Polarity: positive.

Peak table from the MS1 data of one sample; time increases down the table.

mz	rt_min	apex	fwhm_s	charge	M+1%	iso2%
141.958	4.78	2.9e5	25	-	-	-
439.221	4.78	2.5e5	50	-	-	-
284.933	4.78	2.2e5	60	-	-	-
199.996	4.78	2.1e5	85	-	-	-
210.060	4.78	1.9e5	60	-	-	-
197.992	4.83	7.6e5	16	-	-	-
314.916	4.83	6.8e5	35	-	-	-
198.097	4.83	5.5e5	38	-	-	-
201.976	4.83	5.4e5	31	-	-	-
202.951	4.83	4.9e5	31	-	-	-
202.078	4.83	4.4e5	28	-	-	-
141.958	4.83	4.2e5	41	-	-	-
187.964	4.83	2.6e5	69	-	-	-
176.013	4.83	2.2e5	63	-	-	-
308.978	4.83	2.2e5	22	-	-	-
396.035	4.83	2.1e5	28	-	-	-
266.244	4.89	1.2e6	38	-	-	-
397.191	4.89	8.2e5	28	-	-	-
237.938	4.89	6.2e5	66	-	-	-
304.932	4.89	5.5e5	50	-	-	-
353.866	4.89	4.0e5	88	-	-	-
216.967	4.89	3.7e5	44	-	-	-
182.045	4.89	2.9e5	19	-	-	-
303.921	4.89	2.9e5	50	-	-	-
202.987	4.89	2.2e5	44	-	-	-
145.368	4.94	1.2e6	28	-	-	-
158.961	4.94	9.4e5	79	-	-	-
217.003	4.94	8.3e5	38	-	-	-
433.331	4.94	8.2e5	28	-	-	-
239.225	4.94	4.8e5	31	-	-	-
279.909	4.94	4.0e5	57	-	-	-
163.060	4.94	3.9e5	47	-	-	-
204.087	4.94	3.7e5	28	-	-	-
195.912	4.94	3.2e5	57	-	-	-
328.915	4.94	3.1e5	104	-	-	-
241.884	4.94	2.9e5	31	-	-	-
215.983	4.94	2.8e5	110	-	-	-
212.938	4.94	2.2e5	66	-	-	-
344.037	4.94	2.2e5	53	-	-	-
100.656	4.94	2.1e5	116	-	-	-
